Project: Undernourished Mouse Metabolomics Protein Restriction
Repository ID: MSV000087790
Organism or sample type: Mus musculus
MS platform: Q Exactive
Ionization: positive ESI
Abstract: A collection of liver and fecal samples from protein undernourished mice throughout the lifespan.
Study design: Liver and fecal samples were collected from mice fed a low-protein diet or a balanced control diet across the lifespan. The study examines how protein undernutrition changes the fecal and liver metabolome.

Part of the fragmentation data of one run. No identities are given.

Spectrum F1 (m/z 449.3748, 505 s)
57.072:4 95.088:10 109.104:3 123.084:8 150.072:5 151.080:100 152.084:9 191.112:19 430.357:4 431.361:8 449.373:15

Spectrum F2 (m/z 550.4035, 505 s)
55.056:5 60.083:18 71.075:5 81.072:8 86.099:54 104.110:100 125.004:28 160.093:4 184.079:92 350.431:5 363.711:5 489.683:5 532.395:9 550.404:39

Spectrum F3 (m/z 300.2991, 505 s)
57.072:13 62.062:100 64.925:3 71.088:8 81.072:7 85.104:6 228.266:5 283.271:7 300.300:23

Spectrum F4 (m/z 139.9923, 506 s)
55.031:10 57.937:10 58.067:100 69.072:17 70.067:22 72.083:12 83.063:41 96.084:6 98.087:8 103.971:7 115.043:6 116.975:48 118.085:7 123.096:9

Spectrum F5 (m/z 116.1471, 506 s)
70.067:3 72.083:3 74.099:49 81.072:2 98.099:15 100.115:2 116.147:100

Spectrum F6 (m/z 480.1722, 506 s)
73.049:26 91.060:18 167.060:20 223.070:54 225.050:100 227.029:11 267.007:11 281.060:6 283.038:15 285.018:7 297.091:18 299.070:71 355.080:13 371.113:6

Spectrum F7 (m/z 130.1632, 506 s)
57.072:11 74.026:3 74.099:12 78.001:3 84.083:2 86.099:2 87.007:31 88.115:41 96.012:1 113.967:6 130.163:100

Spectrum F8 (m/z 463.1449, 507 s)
73.049:36 91.060:26 165.096:6 167.060:22 223.070:55 225.050:100 227.028:13 267.007:17 281.060:8 283.039:17 285.018:8 297.090:12 299.071:91 355.080:15

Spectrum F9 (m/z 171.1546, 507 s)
55.056:19 72.047:100 83.088:32 89.074:99 100.115:4 171.154:89

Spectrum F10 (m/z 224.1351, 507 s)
56.944:21 58.067:14 72.939:18 79.057:19 93.073:59 97.972:25 113.967:100 121.069:19 131.978:19 141.963:55 159.974:62 165.060:29 200.979:15 224.135:87

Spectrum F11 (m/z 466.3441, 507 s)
55.056:3 84.083:4 95.088:6 123.084:7 151.080:100 294.324:17 312.336:9 431.365:5 448.332:7 466.343:14

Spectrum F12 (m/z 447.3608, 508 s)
69.072:5 81.072:13 95.089:12 109.104:5 123.084:8 135.084:10 149.101:12 151.080:100 167.075:17 177.097:25 191.112:34 205.128:20 429.349:6 430.354:6

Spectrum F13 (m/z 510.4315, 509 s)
55.056:11 69.072:16 81.072:18 86.099:12 95.088:26 104.110:40 135.084:10 149.100:15 151.080:100 177.096:40 184.078:11 191.112:70 205.129:23 429.348:43

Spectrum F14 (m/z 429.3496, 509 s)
67.056:11 69.072:14 81.072:15 95.089:17 109.105:13 123.084:12 135.085:9 149.101:20 151.080:100 165.096:52 177.097:40 191.112:47 205.129:22 429.350:19

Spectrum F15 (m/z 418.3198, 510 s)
93.073:3 109.104:5 121.068:10 136.093:13 137.100:11 164.088:31 165.096:100 166.100:3 205.128:7 400.307:11 418.320:84

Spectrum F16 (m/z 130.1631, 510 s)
57.072:10 74.026:3 74.099:12 78.001:5 84.083:2 87.007:20 88.115:44 96.012:2 113.967:4 130.163:100

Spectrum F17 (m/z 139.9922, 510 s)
55.031:12 57.937:9 58.067:100 68.045:5 69.072:7 70.067:23 83.063:39 96.084:9 116.976:35 123.095:5

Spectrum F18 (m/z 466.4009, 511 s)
55.056:14 56.051:7 57.072:7 58.067:7 69.072:8 84.083:27 95.089:8 98.987:10 151.080:74 155.015:11 294.324:100 312.336:57 392.304:8 448.332:45

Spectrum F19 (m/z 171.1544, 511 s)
55.056:19 72.047:100 83.088:27 89.074:81 165.794:3 171.154:97

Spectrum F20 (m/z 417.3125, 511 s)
81.072:17 83.088:10 93.073:10 95.088:14 107.089:12 121.105:11 137.100:17 149.101:22 165.096:100 177.096:14 191.113:10 205.128:21 399.301:28 417.312:25

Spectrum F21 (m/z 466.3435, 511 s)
55.056:11 56.051:11 57.072:8 69.072:12 84.083:28 95.089:8 98.987:13 151.080:49 155.015:7 294.324:100 312.335:63 392.305:8 448.332:45 466.344:96

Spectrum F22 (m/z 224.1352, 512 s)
56.944:22 72.939:16 79.057:16 93.073:48 97.972:22 113.967:100 121.069:19 131.978:23 141.963:46 155.980:13 159.974:59 165.060:28 200.979:15 224.135:71

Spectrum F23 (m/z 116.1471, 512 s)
70.067:4 71.088:1 72.083:3 74.099:44 81.072:2 98.099:16 100.115:2 116.147:100

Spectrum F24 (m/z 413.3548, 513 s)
55.056:9 69.072:25 81.072:23 83.088:9 95.088:15 109.105:11 135.085:11 151.080:100 165.096:54 177.096:19 189.097:11 191.113:30 205.128:40 413.353:58

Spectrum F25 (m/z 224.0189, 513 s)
56.944:22 72.939:21 79.057:17 91.057:12 93.073:53 97.972:27 113.967:100 121.068:17 131.978:19 141.963:45 155.979:21 159.974:47 165.060:25 200.979:14

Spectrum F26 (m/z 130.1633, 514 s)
57.072:8 74.026:2 74.099:11 78.001:4 84.084:2 86.009:1 86.099:2 87.007:20 88.115:43 96.012:2 113.967:3 130.163:100

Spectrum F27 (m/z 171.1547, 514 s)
55.056:23 72.047:100 83.088:30 89.074:95 100.115:8 127.859:4 162.967:4 171.154:98

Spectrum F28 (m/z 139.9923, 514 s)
55.031:14 57.047:5 57.937:5 58.031:7 58.067:100 69.072:11 70.067:21 72.083:11 83.063:32 98.074:33 116.975:23 118.087:5 122.075:13 123.096:9

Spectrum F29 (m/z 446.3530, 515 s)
67.056:7 122.077:11 140.048:7 150.072:14 151.080:100 165.096:19 191.113:17 206.961:7 238.234:7 311.316:8 388.309:9 416.342:8 428.342:25 446.350:39

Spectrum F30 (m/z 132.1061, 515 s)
69.072:5 86.099:100 88.007:22 89.005:8 97.012:11 98.010:9 115.968:5 132.106:4

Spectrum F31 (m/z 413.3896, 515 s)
55.056:9 69.072:19 81.072:10 95.088:11 109.105:8 149.101:100 151.080:69 165.096:49 174.109:12 177.096:20 179.112:12 189.133:82 191.113:24 205.129:30

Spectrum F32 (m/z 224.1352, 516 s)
56.944:23 72.939:17 79.057:16 93.073:45 97.972:32 113.967:100 121.068:18 131.978:22 141.963:56 155.980:17 159.974:65 165.060:26 200.978:15 224.135:66

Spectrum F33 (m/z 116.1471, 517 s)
57.072:1 60.046:2 70.067:4 72.083:4 74.099:46 81.072:3 98.099:19 100.115:2 116.147:100

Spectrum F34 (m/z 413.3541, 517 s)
83.088:6 93.073:6 95.088:6 97.068:4 109.068:5 121.105:5 149.101:100 151.080:10 161.137:4 165.096:7 174.109:11 175.117:8 189.133:82 203.150:5

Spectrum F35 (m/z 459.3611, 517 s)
55.056:15 69.072:20 81.072:17 83.088:8 95.088:8 107.089:9 137.101:11 149.100:19 165.096:100 177.096:12 191.112:8 205.129:15 441.349:20 459.358:9

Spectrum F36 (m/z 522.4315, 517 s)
69.072:14 81.072:12 83.088:7 95.088:12 97.104:8 109.104:12 121.105:6 149.101:12 165.096:100 177.097:9 205.128:15 413.352:7 441.348:37 459.358:62

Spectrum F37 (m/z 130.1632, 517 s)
57.072:10 74.026:3 74.099:12 78.001:5 86.009:1 86.099:1 87.007:18 88.115:39 96.012:2 113.967:4 130.163:100

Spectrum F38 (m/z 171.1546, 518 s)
55.056:22 72.047:100 83.088:29 85.972:4 89.074:96 100.115:9 114.112:5 119.122:4 168.986:4 171.154:98

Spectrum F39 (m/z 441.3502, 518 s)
67.056:13 69.072:15 81.072:23 93.073:13 95.088:27 107.089:14 109.104:16 119.089:10 121.105:10 133.105:13 135.121:16 149.100:9 161.102:10 441.348:100

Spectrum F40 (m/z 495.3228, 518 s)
57.035:10 67.056:11 69.072:11 81.072:10 83.088:4 95.088:12 98.987:100 109.104:8 155.015:92 173.026:19 229.054:22 247.066:4 314.230:4 387.360:4

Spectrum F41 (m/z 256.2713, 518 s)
57.072:11 59.089:4 88.078:8 102.095:7 256.271:100

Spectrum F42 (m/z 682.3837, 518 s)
57.072:41 83.052:43 91.057:6 147.121:29 165.097:6 175.020:10 239.054:9 337.034:39 393.095:19 469.131:8 525.196:14 581.261:32 637.324:100 682.382:10

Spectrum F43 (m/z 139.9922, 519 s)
55.031:7 57.937:11 58.067:100 62.040:4 69.072:15 70.067:17 72.083:6 83.063:39 96.084:6 116.975:26 123.095:11

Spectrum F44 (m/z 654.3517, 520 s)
57.072:38 83.052:36 91.057:8 141.074:7 147.121:31 151.020:5 175.021:5 239.053:7 337.034:36 393.098:16 469.130:7 525.196:15 581.260:50 637.324:100

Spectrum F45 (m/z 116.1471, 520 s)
60.046:1 70.067:4 72.083:3 74.099:46 81.072:3 98.099:22 116.147:100

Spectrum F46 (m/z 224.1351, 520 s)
56.944:21 72.939:22 79.057:14 93.073:44 97.972:26 113.967:100 121.069:14 131.978:19 141.963:45 155.979:19 159.974:62 165.059:24 200.978:13 224.135:60

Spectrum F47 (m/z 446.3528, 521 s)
69.072:5 81.072:9 122.076:6 123.084:8 150.072:17 151.080:100 152.087:8 165.096:29 166.099:9 191.112:18 205.128:9 406.849:6 428.339:30 446.352:52

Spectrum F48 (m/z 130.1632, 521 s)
57.072:8 74.099:11 78.001:4 84.083:2 86.099:1 87.007:18 88.115:37 96.012:1 113.967:3 130.163:100

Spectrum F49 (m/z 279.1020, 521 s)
67.056:3 81.072:3 95.089:3 106.001:2 149.028:21 173.057:5 201.052:27 219.063:36 279.101:100

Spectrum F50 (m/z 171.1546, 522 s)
55.056:27 72.047:100 83.088:26 89.074:90 100.115:8 171.154:92

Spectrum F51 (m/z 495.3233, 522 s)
55.056:4 57.035:11 67.056:9 69.072:5 75.046:4 81.072:13 83.088:5 95.088:13 97.104:4 98.987:100 109.104:5 155.015:88 173.026:18 229.054:13

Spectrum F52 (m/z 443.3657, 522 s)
55.056:14 67.056:10 69.072:16 81.073:27 83.088:13 95.088:25 97.104:12 109.104:21 119.089:8 137.101:12 149.101:14 165.096:100 205.128:12 443.365:72

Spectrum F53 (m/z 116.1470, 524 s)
57.072:2 60.046:2 70.067:5 71.088:1 72.083:3 74.099:47 81.072:3 98.099:25 100.115:2 116.147:100

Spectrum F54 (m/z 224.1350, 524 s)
56.944:18 72.939:15 79.057:13 93.073:40 97.972:22 113.967:100 121.069:14 131.978:21 141.963:44 155.979:16 159.974:56 165.060:19 200.979:14 224.135:47

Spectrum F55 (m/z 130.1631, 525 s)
57.072:10 74.026:2 74.099:12 78.001:3 86.099:2 87.007:13 88.115:42 113.967:3 130.163:100

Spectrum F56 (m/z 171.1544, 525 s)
55.056:20 72.047:100 80.013:4 83.088:27 84.058:3 89.074:98 100.115:10 126.008:4 145.964:4 171.154:95

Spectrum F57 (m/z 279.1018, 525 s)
67.056:3 81.072:2 95.088:2 108.875:2 134.834:2 149.028:21 173.057:7 201.052:31 219.063:35 250.205:2 279.101:100

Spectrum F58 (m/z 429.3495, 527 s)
55.056:7 69.072:14 81.072:13 95.088:8 109.105:7 123.120:7 149.101:24 151.079:7 165.060:100 165.096:24 191.112:9 205.092:12 411.335:10 429.349:19

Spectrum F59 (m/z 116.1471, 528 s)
57.072:2 60.046:2 70.067:5 72.083:3 74.099:45 81.072:3 98.099:25 100.115:1 116.147:100

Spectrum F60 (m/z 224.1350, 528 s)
56.944:20 72.939:17 93.073:34 97.972:25 113.967:100 121.068:11 131.978:18 141.963:52 155.979:24 159.974:67 165.060:20 177.962:10 200.978:19 224.135:42

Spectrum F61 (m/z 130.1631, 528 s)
57.072:12 74.026:2 74.099:12 78.001:2 86.099:2 87.007:13 88.115:38 113.967:4 130.163:100

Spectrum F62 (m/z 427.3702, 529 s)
55.056:10 57.072:6 69.072:30 81.072:8 83.088:11 97.104:6 109.104:6 137.100:7 149.101:9 163.116:6 165.096:100 191.112:7 205.129:11 427.369:14

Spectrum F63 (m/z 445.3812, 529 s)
55.056:13 57.072:8 69.072:30 81.072:11 83.088:14 95.088:8 97.104:8 149.101:21 163.117:8 165.096:100 191.112:8 203.113:9 205.129:15 427.369:33

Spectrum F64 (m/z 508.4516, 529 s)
55.056:6 69.072:25 81.072:7 83.088:8 95.088:5 97.104:5 109.105:4 137.100:4 149.101:10 165.096:94 177.096:6 191.112:5 205.128:14 427.370:100

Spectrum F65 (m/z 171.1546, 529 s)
55.056:21 70.052:3 72.047:95 83.088:33 87.119:4 89.074:88 100.115:9 111.903:3 171.154:100

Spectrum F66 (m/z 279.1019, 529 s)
67.056:2 67.879:2 77.991:2 81.073:2 130.042:2 141.959:2 149.028:29 158.176:3 173.057:6 201.053:31 219.064:43 279.102:100

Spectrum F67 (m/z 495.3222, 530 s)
55.056:8 57.035:11 67.056:8 69.072:10 81.072:14 83.088:8 95.088:12 98.987:100 155.015:89 165.096:20 173.026:21 229.054:14 427.369:8 428.372:16

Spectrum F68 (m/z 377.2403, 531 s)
57.072:100 100.079:13 156.143:90 285.278:4

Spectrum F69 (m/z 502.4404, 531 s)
55.056:3 71.088:5 93.073:4 107.088:12 121.069:5 177.998:3 187.198:4 288.922:4 289.189:6 317.257:26 333.287:3 457.381:100

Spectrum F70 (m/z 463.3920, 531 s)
55.056:12 57.072:7 69.072:30 81.072:8 83.088:12 97.104:7 149.101:10 163.117:6 165.096:100 177.096:6 191.113:7 203.113:7 205.128:14 427.369:47

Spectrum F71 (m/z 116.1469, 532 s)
57.072:2 60.046:2 70.067:5 71.088:2 72.083:5 74.099:47 81.072:4 98.099:27 100.115:3 116.147:100

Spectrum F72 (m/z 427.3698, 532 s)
55.056:10 57.072:7 69.072:34 81.072:7 83.088:12 109.104:6 137.100:8 149.101:11 163.117:6 165.096:100 177.096:7 191.113:6 205.129:9 427.369:15

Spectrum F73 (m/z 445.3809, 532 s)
55.056:14 57.072:9 69.072:36 81.072:9 83.088:14 95.088:7 97.104:8 149.101:13 163.117:6 165.096:100 191.112:9 203.113:9 205.128:14 427.370:28

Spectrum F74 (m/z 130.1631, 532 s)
57.072:10 74.099:11 78.001:2 86.099:2 87.007:8 88.115:42 113.967:2 130.163:100

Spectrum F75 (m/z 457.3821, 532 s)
55.056:8 57.072:6 69.072:11 95.088:5 105.073:6 107.089:17 109.105:6 121.069:8 131.089:6 149.101:5 163.081:6 289.188:9 317.257:45 457.381:100

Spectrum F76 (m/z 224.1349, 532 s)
56.944:24 72.939:15 91.057:8 93.073:29 97.972:34 113.967:100 121.068:8 131.978:20 141.963:48 155.979:14 159.974:46 165.059:15 200.979:18 224.135:43

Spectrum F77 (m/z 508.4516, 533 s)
55.056:7 69.072:25 81.072:7 83.088:10 97.104:4 111.120:4 137.100:6 149.101:7 165.096:91 175.117:6 177.096:6 191.112:7 205.129:12 427.370:100

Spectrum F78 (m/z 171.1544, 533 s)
55.056:17 72.047:100 82.915:3 83.088:21 89.074:94 90.993:3 100.115:15 109.104:3 130.952:4 171.154:98

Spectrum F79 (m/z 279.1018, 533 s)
81.073:3 85.878:2 149.028:19 173.057:7 201.053:35 207.176:3 219.063:42 279.102:100

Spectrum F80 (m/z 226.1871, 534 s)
67.056:16 81.072:25 95.088:29 107.089:16 114.960:24 115.967:18 116.975:62 117.983:100 131.090:16 141.000:14 143.963:23 161.974:60 173.138:31 226.186:18

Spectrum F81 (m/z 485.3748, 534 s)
178.933:6 313.283:13 485.374:100

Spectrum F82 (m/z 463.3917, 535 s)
55.056:14 69.072:24 81.072:9 83.088:10 95.088:9 117.037:12 137.101:9 145.033:23 149.101:10 165.096:100 177.060:48 205.129:9 427.373:16 445.380:13

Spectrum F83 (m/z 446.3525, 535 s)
55.056:8 69.072:12 95.088:10 122.076:7 123.084:9 150.072:19 151.080:100 152.088:6 165.096:42 166.099:14 191.112:18 400.345:7 428.337:20 446.351:65

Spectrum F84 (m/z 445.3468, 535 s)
55.056:12 69.072:18 81.072:8 83.088:10 95.088:7 137.100:8 149.100:10 151.080:7 163.117:9 165.096:100 177.096:8 191.112:8 205.128:9 427.372:8

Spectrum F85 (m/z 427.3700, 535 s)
55.056:9 57.072:7 69.072:16 81.072:7 83.088:11 95.089:5 97.104:5 109.104:7 137.100:7 165.096:100 177.097:5 191.112:4 205.128:12 427.371:11

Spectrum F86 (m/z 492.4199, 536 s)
55.056:12 57.072:11 69.072:35 81.072:8 83.088:18 95.088:10 97.104:12 137.064:8 151.080:16 167.075:71 205.092:6 207.108:11 347.266:7 429.349:100

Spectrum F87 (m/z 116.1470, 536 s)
55.056:2 57.072:2 60.046:1 70.067:5 71.088:2 72.083:3 74.099:49 81.072:4 98.099:32 100.115:2 116.147:100

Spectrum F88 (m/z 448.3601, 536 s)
69.072:19 150.072:19 151.080:100 152.083:67 153.085:10 165.096:15 166.099:14 167.075:19 167.101:12 191.112:12 192.116:13 429.344:16 430.349:25 448.359:48

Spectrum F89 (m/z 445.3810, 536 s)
55.056:10 69.072:23 81.072:8 83.088:12 95.088:7 109.105:6 149.101:9 151.080:6 163.117:7 165.096:100 177.096:10 191.112:10 205.129:12 427.371:11

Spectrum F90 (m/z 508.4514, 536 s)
55.056:7 69.072:13 81.072:5 83.088:7 97.104:7 149.101:6 151.080:5 163.117:5 165.096:100 191.112:7 203.113:4 205.129:17 427.371:56 445.381:29

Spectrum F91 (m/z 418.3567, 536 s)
69.072:9 81.072:8 95.088:6 108.060:5 109.068:5 109.105:6 121.069:6 136.056:20 137.064:58 138.072:20 150.072:7 163.081:5 177.096:43 400.346:100
